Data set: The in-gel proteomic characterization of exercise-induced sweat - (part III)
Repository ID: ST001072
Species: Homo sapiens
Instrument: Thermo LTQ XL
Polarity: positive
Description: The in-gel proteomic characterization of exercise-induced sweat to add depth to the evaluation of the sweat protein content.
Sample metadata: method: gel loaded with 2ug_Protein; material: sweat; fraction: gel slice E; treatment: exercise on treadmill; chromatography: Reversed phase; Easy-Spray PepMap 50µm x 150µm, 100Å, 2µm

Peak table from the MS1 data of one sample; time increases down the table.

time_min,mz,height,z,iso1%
14.64,836.295,2.0e4,-,-
14.64,828.317,1.4e4,-,-
14.64,370.693,1.2e4,-,-
14.76,696.414,7.2e4,1,38
14.76,391.692,4.6e4,2,33
14.76,572.940,2.0e4,-,-
14.76,403.671,1.3e4,-,-
14.76,822.908,1.2e4,-,-
14.76,807.340,1.0e4,-,-
14.76,940.334,8.7e3,-,-
14.76,956.300,7.5e3,-,-
14.76,489.054,7.3e3,-,-
14.76,600.941,6.8e3,-,-
14.76,497.318,6.6e3,-,-
14.76,478.959,5.7e3,-,-
14.76,369.121,5.3e3,-,-
14.89,418.240,1.3e4,-,-
14.89,552.748,1.2e4,-,-
14.89,367.684,1.1e4,-,-
14.89,740.376,1.0e4,-,-
14.89,724.888,9.2e3,-,-
14.89,452.977,8.6e3,-,-
14.89,364.935,6.9e3,-,-
15.01,428.994,2.3e4,-,-
15.01,769.467,1.2e4,-,-
15.01,519.137,7.7e3,-,-
15.01,425.167,7.5e3,-,-
15.01,588.913,7.1e3,-,-
15.14,835.289,1.3e4,-,-
15.14,583.056,1.0e4,-,-
15.14,427.017,9.9e3,-,-
15.14,844.893,8.0e3,-,-
15.14,698.967,7.0e3,-,-
15.14,418.994,6.2e3,-,-
15.26,556.976,4.0e4,-,-
15.26,709.312,3.4e4,1,49
15.26,470.982,2.1e4,-,-
15.26,589.322,7.3e3,-,-
15.39,421.001,3.6e4,-,-
15.39,692.952,3.0e4,-,-
15.39,845.287,2.8e4,1,41
15.39,501.375,1.3e4,-,-
15.39,575.312,1.2e4,-,-
15.39,458.956,1.0e4,-,-
15.39,991.212,9.7e3,-,-
15.39,817.286,9.4e3,-,-
15.39,877.223,9.1e3,-,-
15.39,457.948,9.1e3,-,-
15.51,725.275,6.2e4,-,-
15.51,703.293,4.8e4,1,38
15.51,731.292,3.1e4,1,43
15.51,861.250,2.1e4,-,-
15.51,741.248,1.8e4,-,-
15.51,953.263,1.7e4,-,-
15.51,442.983,1.6e4,-,-
15.51,710.379,1.1e4,-,-
15.51,372.100,1.1e4,-,-
15.51,464.965,9.0e3,-,-
15.51,961.255,8.4e3,-,-
15.63,996.507,2.4e4,-,-
15.63,839.269,1.7e4,-,-
15.63,1104.492,1.5e4,-,-
15.63,825.280,1.5e4,-,-
15.63,430.888,9.1e3,-,-
15.76,720.411,1.5e4,-,-
15.76,537.116,1.0e4,-,-
15.88,595.318,1.6e5,1,27
15.88,487.766,3.8e4,-,-
15.88,688.397,1.5e4,-,-
15.88,604.265,1.2e4,-,-
15.88,857.355,1.2e4,-,-
15.88,613.152,1.2e4,-,-
15.88,752.444,1.2e4,-,-
16.00,589.299,7.3e4,-,-
16.00,559.098,4.8e4,-,-
16.00,809.260,2.7e4,-,-
16.00,975.244,2.6e4,1,39
16.00,593.350,2.0e4,-,-
16.00,783.357,2.0e4,-,-
16.00,616.276,2.0e4,-,-
16.00,405.249,1.7e4,-,-
16.00,1088.495,1.7e4,-,-
16.00,735.278,1.7e4,-,-
16.00,823.303,1.5e4,-,-
16.00,922.328,1.3e4,-,-
16.00,752.251,1.2e4,-,-
16.00,711.287,9.2e3,-,-
16.12,605.273,3.5e4,1,41
16.12,698.430,2.8e4,1,49
16.12,739.408,2.0e4,-,-
16.12,689.305,1.6e4,-,-
16.12,739.172,1.4e4,-,-
16.12,627.255,1.0e4,-,-
16.12,663.232,9.9e3,-,-
16.12,671.256,8.0e3,-,-
16.23,729.459,3.8e4,-,-
16.23,488.269,2.7e4,-,-
16.23,726.279,2.1e4,-,-
16.23,671.300,1.2e4,-,-
16.23,912.261,1.1e4,-,-
16.35,772.667,4.6e4,-,-
16.35,974.525,3.9e4,1,46
16.35,689.251,3.7e4,-,-
16.35,751.441,2.7e4,-,-
16.35,700.296,2.3e4,-,-
16.35,921.208,1.6e4,-,-
16.35,590.304,1.6e4,-,-
16.35,1277.004,1.6e4,-,-
16.35,819.408,1.1e4,-,-
16.47,667.269,7.4e4,-,-
16.47,415.174,3.3e4,-,-
16.47,939.218,2.2e4,-,-
16.47,803.297,2.1e4,-,-
16.47,792.459,1.9e4,-,-
16.47,427.153,1.8e4,-,-
16.47,475.226,1.7e4,-,-
16.47,722.278,1.6e4,-,-
16.47,426.667,1.6e4,-,-
16.47,997.513,1.4e4,-,-
16.47,1025.246,1.3e4,-,-
16.47,653.278,1.2e4,-,-
16.60,852.328,2.6e5,-,-
16.60,867.289,1.5e5,-,-
16.60,905.241,6.3e4,-,-
16.60,651.306,2.4e4,-,-
16.60,542.328,2.1e4,-,-
16.60,477.278,1.6e4,-,-
16.60,682.233,1.4e4,-,-
16.60,1196.482,1.4e4,-,-
16.72,853.301,1.8e5,1,34
16.72,673.286,8.2e4,-,-
16.72,679.388,5.8e4,-,-
16.72,890.395,3.4e4,-,-
16.72,911.254,3.4e4,-,-
16.72,445.139,3.3e4,-,-
16.72,675.202,2.9e4,-,-
16.72,713.293,2.1e4,-,-
16.72,730.462,1.9e4,-,-
16.72,907.498,1.8e4,-,-
16.72,589.268,1.5e4,-,-
16.72,605.224,1.4e4,-,-
16.72,885.381,1.2e4,-,-
16.72,604.215,1.2e4,-,-
16.72,368.193,1.2e4,-,-
16.72,544.751,1.1e4,-,-
16.84,434.148,6.2e4,2,40
16.84,437.157,3.9e4,2,40
16.84,767.272,3.9e4,1,34
16.84,456.130,2.9e4,2,60
16.84,750.410,2.6e4,-,-
16.84,641.371,2.1e4,-,-
16.84,989.275,2.1e4,-,-
16.84,884.265,2.1e4,-,-
16.84,691.313,2.0e4,-,-
16.84,705.222,1.9e4,-,-
16.84,488.280,1.9e4,-,-
16.84,401.286,1.9e4,-,-
16.84,655.281,1.8e4,-,-
16.84,1278.011,1.7e4,-,-
16.84,604.328,1.6e4,-,-
16.84,752.298,1.5e4,-,-
16.84,712.337,1.5e4,-,-
16.84,1343.667,1.3e4,-,-
16.96,873.306,2.2e5,1,35
16.96,559.292,1.3e5,1,38
16.96,895.289,1.2e5,1,42
16.96,889.271,1.1e5,1,39
16.96,875.282,7.3e4,1,37
16.96,868.293,5.7e4,1,43
16.96,894.265,3.7e4,-,-
16.96,916.247,3.4e4,-,-
16.96,971.271,2.6e4,-,-
16.96,906.359,2.6e4,-,-
16.96,424.220,2.5e4,-,-
16.96,927.260,2.3e4,-,-
16.96,690.360,2.0e4,-,-
16.96,1273.575,2.0e4,1,66
16.96,1295.562,1.6e4,-,-
16.96,515.363,1.6e4,-,-
17.07,728.429,5.4e4,-,-
17.07,882.253,5.4e4,-,-
17.07,556.286,5.0e4,-,-
17.07,569.248,3.7e4,-,-
17.07,426.166,3.7e4,-,-
17.07,623.347,3.1e4,-,-
17.07,904.234,3.1e4,-,-
17.07,674.290,2.8e4,-,-
17.07,580.252,2.6e4,-,-
17.07,602.369,2.5e4,-,-
17.07,906.244,2.4e4,-,-
17.07,447.247,2.2e4,-,-
17.07,949.245,1.9e4,-,-
17.07,695.227,1.8e4,-,-
17.07,912.376,1.8e4,-,-
17.07,459.139,1.7e4,-,-
17.07,499.259,1.6e4,-,-
17.07,617.299,1.6e4,-,-
17.07,905.443,1.5e4,-,-
17.07,415.676,1.3e4,-,-
17.07,520.284,1.3e4,-,-
17.07,701.370,1.2e4,-,-
17.18,883.260,5.9e4,-,-
17.18,695.328,4.5e4,-,-
17.18,448.147,3.4e4,2,47
17.18,567.788,3.3e4,-,-
17.18,1134.573,3.0e4,-,-
17.18,582.285,2.3e4,-,-
17.18,1251.596,2.2e4,-,-
17.18,695.267,2.2e4,-,-
17.18,903.245,2.0e4,-,-
17.18,563.211,1.9e4,-,-
17.18,949.289,1.7e4,-,-
17.18,497.211,1.7e4,-,-
17.18,690.254,1.3e4,-,-
17.18,519.299,1.3e4,-,-
17.30,868.412,1.4e5,1,41
17.30,575.786,2.3e4,-,-
17.30,889.474,2.0e4,-,-
17.30,518.337,1.9e4,-,-
17.30,367.208,1.8e4,-,-
17.30,610.326,1.6e4,-,-
17.30,613.250,1.5e4,-,-
17.30,754.379,1.4e4,-,-
17.30,940.216,1.3e4,-,-
17.41,553.765,1.1e5,-,-
17.41,603.370,8.0e4,-,-
17.41,593.303,3.8e4,-,-
17.41,703.372,3.4e4,1,47
17.41,835.393,2.5e4,-,-
17.41,512.196,2.1e4,-,-
17.41,715.274,2.1e4,-,-
17.41,759.374,2.1e4,-,-
17.41,458.198,2.0e4,-,-
17.41,1128.508,1.9e4,-,-
17.41,598.183,1.6e4,-,-
17.41,937.581,1.5e4,-,-
17.41,704.155,1.2e4,-,-
17.41,581.273,1.2e4,-,-
17.53,847.434,1.1e5,1,28
17.53,402.245,9.2e4,-,-
17.53,579.323,6.0e4,1,28
17.53,782.378,4.8e4,-,-
17.53,803.244,3.4e4,-,-
17.53,385.219,2.9e4,-,-
17.53,733.155,2.6e4,-,-
17.53,668.272,2.0e4,-,-
17.53,585.193,1.7e4,-,-
17.53,891.396,1.5e4,-,-
17.53,564.756,1.1e4,-,-
17.53,517.270,9.7e3,-,-
17.53,499.286,9.5e3,-,-
17.64,601.365,7.1e4,-,-
17.64,603.197,3.4e4,-,-
17.64,884.377,3.4e4,-,-
17.64,830.311,3.2e4,1,40
17.64,657.391,2.7e4,-,-
17.64,845.511,2.6e4,-,-
17.64,515.354,2.1e4,-,-
17.64,696.331,1.6e4,-,-
17.64,611.757,1.3e4,-,-
17.77,689.356,7.7e4,-,-
17.77,553.274,5.1e4,-,-
17.77,733.401,2.4e4,-,-
17.77,680.391,1.7e4,-,-
17.77,759.392,1.5e4,-,-
17.77,694.244,1.4e4,-,-
17.77,869.131,1.2e4,-,-
17.77,521.179,9.9e3,-,-
17.77,558.359,9.3e3,-,-
17.89,597.181,5.9e4,-,-
17.89,724.386,5.5e4,1,26
17.89,581.216,4.5e4,1,38
17.89,461.205,4.1e4,-,-
17.89,867.493,2.2e4,-,-
17.89,705.225,1.5e4,-,-
17.89,594.303,9.0e3,-,-
17.89,645.330,8.6e3,-,-
18.01,467.223,1.6e5,1,23
18.01,575.199,8.0e4,1,28
18.01,423.718,5.3e4,-,-
18.01,761.377,3.2e4,-,-
18.01,489.205,3.1e4,-,-
18.01,539.287,1.6e4,-,-
18.01,883.389,1.3e4,-,-
18.01,510.164,8.5e3,-,-
18.13,907.469,2.3e4,-,-
18.13,403.249,1.8e4,-,-
18.13,547.271,1.6e4,-,-
18.13,799.381,1.5e4,-,-
18.13,846.513,1.5e4,-,-
18.13,602.176,1.2e4,-,-
18.13,535.136,9.2e3,-,-
18.25,677.814,6.3e4,-,-
18.25,814.371,1.9e4,-,-
18.25,603.345,1.4e4,-,-
18.25,730.245,1.3e4,-,-
18.25,676.208,1.2e4,-,-
18.25,734.159,9.1e3,-,-
18.37,609.323,4.2e4,-,-
18.37,711.174,2.6e4,-,-
18.37,615.284,1.5e4,-,-
18.37,613.153,1.4e4,-,-
18.37,498.302,1.3e4,-,-
18.37,559.221,1.3e4,-,-
18.37,706.282,1.2e4,-,-
18.37,488.182,1.2e4,-,-
18.37,430.887,8.9e3,-,-
18.48,513.154,1.5e4,-,-
18.48,711.339,1.4e4,-,-
18.48,599.778,1.2e4,-,-
18.48,1068.510,1.0e4,-,-
18.48,418.994,8.4e3,-,-
18.48,555.915,8.1e3,-,-
18.48,415.206,6.7e3,-,-
18.60,676.386,2.4e5,1,36
18.60,698.368,8.5e4,1,25
18.60,478.301,3.7e4,-,-
18.60,501.338,2.8e4,-,-
18.60,714.333,2.4e4,-,-
18.60,720.351,2.2e4,1,51
18.60,646.605,1.7e4,3,89
18.60,504.107,8.0e3,-,-
18.72,844.363,3.7e4,-,-
18.72,851.385,3.3e4,1,48
18.72,591.171,2.1e4,-,-
18.72,671.967,1.6e4,-,-
18.72,1034.469,1.5e4,-,-
18.72,865.340,1.4e4,-,-
18.72,776.524,1.3e4,-,-
18.72,572.864,1.2e4,-,-
18.72,389.239,1.1e4,-,-
18.72,700.344,1.1e4,-,-
18.72,494.223,9.8e3,-,-
18.72,944.440,9.1e3,-,-
18.72,517.738,8.7e3,-,-
18.72,1093.402,6.7e3,-,-
18.85,381.211,3.4e4,-,-
18.85,778.927,3.3e4,-,-
18.85,480.280,2.6e4,-,-
18.98,1153.481,2.1e4,-,-
18.98,744.504,1.3e4,-,-
18.98,371.315,1.2e4,-,-
19.11,671.340,5.9e4,-,-
19.11,577.244,5.0e4,2,52
19.11,744.301,4.9e4,-,-
19.11,1085.073,1.9e4,3,189
19.24,843.357,9.6e4,-,-
19.24,360.027,1.1e4,-,-
19.24,658.237,1.0e4,-,-
19.24,706.285,8.9e3,-,-
19.37,814.403,1.9e5,1,45
19.37,1128.526,1.6e5,1,59
19.37,885.441,1.6e5,1,43
19.37,628.340,1.1e5,1,38
19.37,757.382,6.9e4,1,39
19.37,503.741,5.8e4,2,52
19.37,583.740,5.0e4,-,-
19.37,516.750,4.6e4,2,53
19.37,1006.478,4.5e4,1,49
19.37,1150.508,4.2e4,1,58
19.37,1032.493,4.2e4,1,57
19.37,575.757,4.2e4,2,61
19.37,806.326,4.0e4,-,-
19.37,416.261,3.3e4,-,-
19.37,611.321,2.8e4,-,-
19.37,576.747,2.3e4,-,-
19.37,396.197,2.3e4,2,58
19.37,919.413,2.2e4,-,-
19.37,1198.520,2.1e4,1,70
19.37,354.140,1.5e4,-,-
19.37,1092.399,1.2e4,3,99
19.37,369.121,7.8e3,-,-
19.49,670.301,1.2e5,1,45
19.49,495.271,1.2e5,-,-
19.49,830.407,7.5e4,-,-
19.49,791.385,7.1e4,1,46
19.49,720.619,3.6e4,-,-
19.49,727.387,3.4e4,1,43
19.49,1080.428,2.6e4,-,-
19.49,744.704,1.8e4,-,-
19.49,744.355,1.3e4,-,-
19.49,744.903,1.3e4,-,-
19.49,873.370,1.2e4,-,-
19.49,377.193,1.2e4,-,-
19.49,359.240,9.3e3,-,-
19.49,505.103,7.0e3,-,-
19.62,831.884,8.2e4,2,83
19.62,622.281,7.9e4,-,-
19.62,567.789,6.0e4,2,63
19.62,555.260,3.9e4,2,66
19.62,645.286,3.7e4,1,26
19.62,684.300,2.6e4,-,-
19.62,1134.572,2.3e4,1,74
19.62,511.739,2.3e4,2,42
19.62,547.296,2.0e4,-,-
19.62,755.310,1.6e4,-,-
19.62,359.182,1.3e4,-,-
19.75,404.678,5.7e4,2,44
19.75,831.335,5.4e4,-,-
19.75,482.223,4.8e4,-,-
